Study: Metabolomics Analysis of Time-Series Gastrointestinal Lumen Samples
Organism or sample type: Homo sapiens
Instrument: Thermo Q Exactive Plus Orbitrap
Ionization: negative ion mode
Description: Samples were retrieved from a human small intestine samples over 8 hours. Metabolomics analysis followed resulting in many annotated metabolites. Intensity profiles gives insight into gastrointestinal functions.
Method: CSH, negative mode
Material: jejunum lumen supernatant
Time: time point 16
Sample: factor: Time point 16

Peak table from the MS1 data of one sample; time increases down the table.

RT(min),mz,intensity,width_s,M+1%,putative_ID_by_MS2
0.20,141.0151,4.0e6,4,-,
0.20,212.1286,1.2e6,9,-,
0.24,212.1323,1.1e6,6,-,
0.25,154.9455,2.4e6,17,-,
0.26,212.1273,9.5e5,1,-,
0.36,377.1335,1.9e6,1,-,
0.37,415.0319,1.1e8,2,18,
0.37,353.0860,2.8e7,1,18,
0.37,179.0332,1.3e7,2,-,
0.37,367.1014,5.1e6,2,-,C17H19O9-
0.37,191.0544,4.7e6,2,-,
0.37,230.0113,3.2e6,2,-,
0.37,363.0969,3.1e6,1,-,
0.37,429.0475,2.3e6,2,-,
0.37,129.0174,2.3e6,3,-,
0.37,403.0321,1.8e6,1,-,
0.37,135.0433,1.6e6,2,-,
0.37,337.0913,1.4e6,1,-,
0.37,123.9002,9.8e5,10,-,
0.37,230.9953,2.6e6,2,-,
0.37,577.0629,2.0e6,2,-,
0.37,242.9954,1.7e6,2,-,
0.37,270.9904,1.4e6,2,-,
0.37,349.1176,1.3e6,2,-,
0.37,212.1308,1.3e6,5,-,
0.37,317.0320,9.7e5,2,-,
0.38,273.0061,6.7e6,2,-,
0.38,484.2811,5.2e6,2,29,
0.38,511.3000,5.2e6,1,35,
0.38,188.9846,3.9e6,2,-,
0.38,258.9904,2.7e6,3,13,C9H7O7S-
0.38,283.0268,2.1e6,2,-,
0.38,204.9796,2.1e6,2,-,
0.38,257.0112,1.9e6,2,-,
0.38,527.2947,1.3e6,1,46,
0.38,246.9904,1.0e6,2,-,
0.38,203.0003,1.0e6,1,-,
0.39,448.3045,2.0e8,2,27,
0.39,464.2991,1.9e8,2,28,
0.39,498.2870,1.1e8,2,30,
0.39,514.2815,6.0e7,2,29,
0.39,913.6124,4.8e6,2,57,
0.39,446.2890,4.6e6,2,-,
0.39,963.5944,4.1e6,2,49,
0.39,929.6076,3.9e6,2,51,
0.39,897.6175,3.8e6,2,42,
0.39,352.0843,2.6e6,2,-,
0.39,496.2717,2.2e6,3,29,
0.39,116.0746,2.0e6,2,-,
0.39,501.2837,1.6e6,2,-,
0.39,556.3285,1.5e6,2,30,
0.39,979.5895,1.4e6,2,56,
0.39,947.5991,1.4e6,2,64,
0.39,423.0009,1.3e6,2,-,
0.39,124.5715,1.3e6,2,-,
0.39,568.2917,1.2e6,2,-,
0.39,551.3014,1.1e6,2,-,
0.39,116.0772,1.1e6,2,-,
0.39,481.2418,2.7e6,2,31,
0.39,212.0173,1.3e6,23,-,
0.39,378.0996,1.2e6,2,19,
0.40,391.2866,7.0e6,2,26,
0.40,114.9345,9.5e5,10,-,
0.41,307.0807,1.0e6,2,-,
0.41,497.1070,9.9e5,2,-,
0.42,335.0755,3.1e7,2,18,
0.42,217.0014,5.0e6,2,-,
0.42,233.0652,2.8e6,2,-,
0.42,130.0855,2.4e6,3,-,
0.42,165.0400,1.5e6,1,-,
0.42,365.0859,1.3e6,2,-,C17H17O9-
0.42,157.0852,1.0e6,4,-,
0.42,173.0438,9.6e5,3,-,
0.43,141.0151,4.2e7,5,5,
0.43,179.0556,4.2e6,2,-,
0.43,171.1009,2.8e6,2,9,
0.43,150.0542,2.6e6,3,9,
0.43,223.0184,2.3e6,2,-,
0.43,126.9994,1.2e6,3,-,
0.43,212.1287,1.3e6,6,-,
0.43,164.0699,9.8e5,3,-,
0.43,242.1745,9.6e5,2,-,
0.44,464.2990,1.4e8,2,29,
0.44,514.2815,4.7e7,2,30,
0.44,446.2891,4.2e6,2,29,
0.44,546.3020,3.9e6,2,32,
0.44,205.0425,2.9e6,4,9,
0.44,116.0746,1.5e6,2,-,
0.45,913.6121,6.4e6,2,59,
0.45,221.1167,3.4e6,3,18,
0.46,530.3071,1.0e7,3,30,
0.46,963.5948,2.1e6,2,76,
0.46,484.2812,1.8e6,2,-,
0.46,448.3044,6.3e8,3,29,
0.46,498.2870,2.8e8,3,29,
0.46,897.6175,3.7e7,2,57,
0.46,947.5997,1.1e7,2,60,
0.46,124.5715,3.2e6,3,-,
0.46,580.2896,2.7e6,3,34,
0.46,512.3029,2.0e6,2,-,
0.46,919.6006,1.8e6,2,66,
0.46,124.5744,1.5e6,3,-,
0.46,969.5821,9.7e5,2,-,
0.48,556.3285,5.6e7,2,30,
0.48,506.3458,4.9e6,2,-,
0.48,465.3197,2.5e6,3,32,
0.48,554.3127,2.4e6,2,29,
0.48,509.3092,1.6e6,2,31,
0.48,193.0489,3.4e6,3,8,
0.48,293.1742,1.1e6,3,-,
0.49,335.0756,6.8e6,5,19,
0.49,267.0650,1.2e6,2,-,
0.49,212.0829,1.1e6,21,-,
0.50,513.2867,9.8e5,2,-,
0.51,551.3023,2.8e6,2,33,
0.51,158.0594,1.8e6,1,-,
0.51,407.2783,1.4e6,1,-,
0.51,515.3022,1.4e7,2,31,
0.52,482.2922,5.6e7,2,31,
0.52,313.1179,1.3e6,3,21,
0.53,538.3182,1.6e6,2,39,
0.54,339.2635,1.1e7,2,19,
0.54,540.3341,4.5e6,2,34,
0.54,494.2924,1.7e6,2,21,
0.57,212.0643,2.2e6,4,-,
0.57,535.3073,1.8e7,2,33,
0.58,212.0150,1.1e6,5,-,
0.60,277.1795,8.4e6,2,21,
0.60,154.9456,1.9e6,4,-,
0.60,265.1466,9.1e6,2,13,
0.61,353.0861,1.3e6,16,-,Chlorogenic Acid; C16H18O9 [M-H]-
0.62,429.2505,1.2e6,3,22,
0.62,212.1307,1.2e6,9,11,
0.63,297.1514,1.4e7,3,17,
0.63,499.3077,6.5e6,2,31,
0.64,413.2557,2.5e6,4,24,
0.64,359.2688,1.2e6,4,25,
0.65,154.9456,2.2e6,8,-,
0.65,212.1275,1.0e6,3,-,
0.65,313.1798,1.1e6,2,25,
0.65,174.9520,1.1e6,14,-,
0.67,551.3025,1.9e6,2,31,
0.68,395.2420,9.5e5,2,-,
0.70,481.2971,1.7e6,3,30,
0.70,476.2759,1.3e7,2,25,
0.70,309.1728,2.0e6,2,-,
0.72,311.1672,3.6e7,3,19,
0.73,465.2835,1.9e6,2,-,
0.74,535.3074,3.1e6,2,34,
0.74,295.2263,2.9e6,3,20,
0.74,529.2994,1.8e6,2,-,
0.75,507.2703,1.8e6,1,-,
0.75,521.3281,1.3e6,2,-,
0.75,386.2352,1.2e6,1,-,
0.75,325.1826,5.5e7,2,20,
0.75,293.1778,8.1e6,2,-,
0.75,735.3784,4.0e6,1,-,
0.75,297.2419,3.3e6,2,-,C18H33O3-
0.75,293.2108,3.2e6,2,17,
0.75,339.1981,2.0e6,2,-,
0.75,271.2266,1.5e6,2,-,
0.75,269.2110,1.2e6,2,23,
0.75,535.3430,9.6e5,2,-,
0.79,154.9456,2.3e6,4,-,
0.81,212.0147,1.0e6,3,-,
0.83,154.9456,2.5e6,2,-,
0.89,325.1827,5.1e6,5,22,
0.91,212.0146,1.0e6,3,-,
0.92,154.9456,2.6e6,7,-,
0.96,208.9333,1.3e6,17,-,
0.99,154.9456,2.9e6,5,-,
1.01,212.0173,1.3e6,19,11,
1.01,483.2706,1.1e6,4,24,LPG 16:0; C22H45O9P [M-H]-
1.02,626.3439,1.2e6,5,41,
1.03,212.0642,2.3e6,4,-,
1.03,339.1982,1.7e6,8,-,
1.05,737.3941,2.5e7,5,38,
1.05,677.3727,1.1e7,4,36,
1.05,713.3496,9.9e6,5,39,
1.05,723.3783,1.8e6,5,43,
1.05,740.3685,1.0e6,4,36,
1.06,602.3441,2.7e6,4,34,
1.06,212.1314,1.3e6,13,-,
1.06,573.3256,1.1e6,4,30,
1.09,333.2268,2.4e6,4,18,
1.09,549.2812,1.5e6,4,27,
1.10,212.1278,1.2e6,7,-,
1.12,367.2423,1.1e6,29,-,
1.14,172.9563,4.3e6,39,-,C7H3Cl2O-
1.15,154.9456,2.8e6,8,-,
1.15,232.9233,1.4e6,19,-,
1.17,578.3441,2.5e6,4,30,
1.24,208.9333,1.4e6,18,-,
1.25,604.3599,1.8e6,4,37,
1.26,154.9457,2.9e6,4,-,
1.27,464.2760,6.8e6,4,23,LPE 17:1; C22H44NO7P [M-H]-
1.29,554.3439,1.0e6,4,24,
1.30,212.0141,9.9e5,7,-,
1.32,154.9457,2.8e6,8,-,
1.36,212.1272,1.1e6,3,-,
